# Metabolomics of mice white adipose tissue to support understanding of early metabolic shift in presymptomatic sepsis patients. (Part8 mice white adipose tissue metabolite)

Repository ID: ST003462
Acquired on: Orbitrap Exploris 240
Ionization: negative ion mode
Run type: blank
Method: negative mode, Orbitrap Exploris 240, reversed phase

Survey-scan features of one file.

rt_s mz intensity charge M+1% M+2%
807 147.947 4.3e4 - - -
807 342.854 3.8e4 - - -
807 450.842 3.1e4 - - -
807 330.827 3.0e4 - - -
807 488.808 2.8e4 - - -
807 146.884 2.7e4 - - -
807 209.929 2.7e4 - - -
807 526.774 2.5e4 - - -
808 175.962 6.0e4 - - -
808 557.871 4.5e4 - - -
808 162.934 3.9e4 - - -
808 262.888 3.4e4 - - -
808 208.977 3.1e4 - - -
808 481.793 2.8e4 - - -
808 728.810 2.4e4 - - -
809 187.097 3.6e4 - - -
809 216.870 3.6e4 - - -
809 266.896 3.5e4 - - -
809 214.926 2.6e4 - - -
809 212.921 5.1e4 - - -
809 321.872 3.5e4 - - -
809 189.940 2.9e4 - - -
809 464.164 2.7e4 - - -
809 203.074 2.5e4 - - -
810 223.901 1.2e5 - - -
810 483.792 3.2e4 - - -
811 610.810 4.7e4 - - -
811 346.864 4.3e4 - - -
811 468.817 4.0e4 - - -
811 617.767 3.8e4 - - -
811 102.942 3.1e4 - - -
811 171.947 2.9e4 - - -
811 257.906 2.5e4 - - -
811 454.135 2.7e4 - - -
812 238.858 3.5e4 - - -
813 619.767 5.0e4 - - -
813 507.876 4.3e4 - - -
813 274.960 4.0e4 - - -
813 437.814 3.5e4 - - -
813 394.817 3.1e4 - - -
813 407.879 3.0e4 - - -
813 522.776 2.9e4 - - -
813 426.104 2.8e4 - - -
813 204.897 2.7e4 - - -
813 126.874 4.7e4 - - -
813 141.868 3.1e4 - - -
813 134.988 2.9e4 - - -
814 250.884 4.5e4 - - -
814 218.868 3.8e4 - - -
814 228.897 3.3e4 - - -
815 124.891 4.5e4 - - -
815 328.890 3.9e4 - - -
815 418.846 3.7e4 - - -
815 168.836 3.6e4 - - -
815 309.174 3.1e4 - - -
815 248.922 3.6e4 - - -
815 333.864 2.5e4 - - -
816 654.806 5.4e4 - - -
816 452.923 4.5e4 - - -
816 319.889 3.4e4 - - -
816 414.851 3.4e4 - - -
816 320.834 3.1e4 - - -
816 557.813 2.9e4 - - -
816 148.939 2.6e4 - - -
817 357.922 3.3e4 - - -
817 305.870 3.1e4 - - -
817 606.788 3.0e4 - - -
817 306.908 2.7e4 - - -
817 236.879 2.5e4 - - -
818 219.951 1.2e5 - - -
818 102.933 7.4e4 - - -
818 212.921 4.8e4 - - -
818 463.890 3.6e4 - - -
818 141.936 3.3e4 - - -
818 488.808 3.0e4 - - -
818 167.924 2.7e4 - - -
818 174.961 2.7e4 - - -
818 221.843 2.7e4 - - -
819 308.864 3.9e4 - - -
819 519.778 3.7e4 - - -
819 181.977 3.2e4 - - -
819 526.809 2.7e4 - - -
819 324.846 2.4e4 - - -
820 678.796 4.1e4 - - -
820 261.889 2.8e4 - - -
820 778.711 4.1e4 - - -
820 271.874 4.0e4 - - -
820 178.904 3.5e4 - - -
820 330.827 3.4e4 - - -
820 550.799 3.3e4 - - -
820 535.807 3.1e4 - - -
821 83.931 4.1e4 - - -
821 201.867 3.7e4 - - -
821 464.163 3.4e4 - - -
822 172.893 5.3e4 - - -
822 288.936 5.3e4 - - -
822 541.824 3.8e4 - - -
822 493.856 3.7e4 - - -
822 325.907 3.3e4 - - -
822 426.103 2.6e4 - - -
